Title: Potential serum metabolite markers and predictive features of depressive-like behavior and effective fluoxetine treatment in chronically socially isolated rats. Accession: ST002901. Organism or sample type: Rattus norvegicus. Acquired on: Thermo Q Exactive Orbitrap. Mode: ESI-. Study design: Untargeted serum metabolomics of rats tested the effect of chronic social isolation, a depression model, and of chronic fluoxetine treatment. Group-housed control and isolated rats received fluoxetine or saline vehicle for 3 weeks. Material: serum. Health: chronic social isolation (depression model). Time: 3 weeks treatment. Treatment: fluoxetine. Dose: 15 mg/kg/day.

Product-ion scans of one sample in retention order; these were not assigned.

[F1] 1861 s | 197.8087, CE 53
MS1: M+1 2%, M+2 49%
55.161(47%);59.689(49%);60.074(51%);69.948(45%);110.250(55%);159.709(57%);
162.840(100%)

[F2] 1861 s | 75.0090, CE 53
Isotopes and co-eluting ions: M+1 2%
50.304(34%);51.753(36%);54.627(31%);58.331(34%);59.191(34%);67.312(41%);
75.009(100%)

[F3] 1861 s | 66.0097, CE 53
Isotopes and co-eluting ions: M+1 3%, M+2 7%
54.486(5%);66.010(100%)

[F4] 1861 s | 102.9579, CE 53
53.017(78%);64.787(87%);75.248(87%);77.324(98%);100.124(100%)

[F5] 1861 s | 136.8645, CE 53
53.725(64%);53.900(71%);70.761(85%);74.267(88%);86.769(95%);93.035(100%);
94.385(98%);100.842(97%);104.417(87%)

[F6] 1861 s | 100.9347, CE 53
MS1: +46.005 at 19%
73.669(100%)

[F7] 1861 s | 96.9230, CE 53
54.904(84%);63.906(88%);70.889(100%)

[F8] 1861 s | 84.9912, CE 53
50.604(94%);52.985(87%);53.141(100%)

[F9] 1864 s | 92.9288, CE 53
58.066(48%);64.006(69%);65.014(100%);92.929(58%)

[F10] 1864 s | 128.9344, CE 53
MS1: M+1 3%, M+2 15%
50.100(26%);53.284(25%);54.889(30%);55.789(25%);55.865(23%);57.427(30%);
61.767(26%);63.492(26%);67.935(29%);81.772(32%);84.944(100%);117.406(29%)

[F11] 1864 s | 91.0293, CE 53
64.214(91%);69.898(95%);76.242(100%);79.318(100%)

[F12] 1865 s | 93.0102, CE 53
53.350(55%);55.208(62%);65.015(100%);93.011(75%)

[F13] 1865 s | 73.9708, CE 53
59.585(100%)

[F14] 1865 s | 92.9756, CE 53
65.015(100%);86.896(52%)

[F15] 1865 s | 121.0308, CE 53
50.485(76%);53.662(54%);79.805(72%);80.567(69%);92.586(81%);96.276(69%);
113.539(73%);121.032(100%)

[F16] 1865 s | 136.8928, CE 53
50.227(82%);59.297(92%);92.602(100%);93.035(98%);99.927(98%);106.528(98%);
124.415(100%)

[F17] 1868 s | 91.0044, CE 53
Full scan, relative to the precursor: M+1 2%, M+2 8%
51.073(92%);52.075(85%);55.935(93%);56.996(100%);59.069(84%);65.938(94%);
78.103(90%);80.965(100%)

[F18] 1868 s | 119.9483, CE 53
61.988(100%);64.550(3%);66.497(3%);105.660(3%);117.010(3%)

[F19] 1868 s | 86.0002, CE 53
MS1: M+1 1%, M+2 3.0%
51.107(14%);51.686(14%);64.648(16%);66.442(18%);67.993(16%);86.000(100%)

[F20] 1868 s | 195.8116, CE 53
61.864(41%);66.075(33%);68.384(34%);75.220(36%);152.366(40%);160.843(100%);
172.660(43%);195.813(43%)

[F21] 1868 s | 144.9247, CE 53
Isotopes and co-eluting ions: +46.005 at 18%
50.263(79%);81.073(96%);91.571(98%);99.925(100%);130.488(93%)

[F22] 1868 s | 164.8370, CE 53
93.137(92%);93.421(100%)

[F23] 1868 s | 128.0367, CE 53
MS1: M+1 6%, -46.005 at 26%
62.629(89%);78.117(93%);83.746(100%)

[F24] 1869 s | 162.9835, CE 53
50.923(78%);69.059(97%);82.073(89%);98.989(100%);137.955(90%)

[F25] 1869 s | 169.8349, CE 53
50.694(49%);55.276(48%);61.901(60%);65.723(47%);78.370(58%);134.867(100%);
138.887(63%);167.248(65%)

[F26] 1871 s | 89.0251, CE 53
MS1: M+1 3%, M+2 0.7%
58.539(1%);71.014(3%);87.009(2%);89.025(100%)

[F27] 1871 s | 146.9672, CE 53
61.988(100%)

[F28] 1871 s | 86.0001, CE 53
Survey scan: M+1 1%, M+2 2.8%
50.836(80%);56.544(86%);66.568(90%);71.230(100%);72.889(92%)

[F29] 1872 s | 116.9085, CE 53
55.138(19%);64.433(17%);67.646(22%);73.030(37%);99.927(100%)

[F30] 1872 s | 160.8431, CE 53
56.038(36%);91.976(46%);98.124(44%);128.106(43%);160.843(100%)
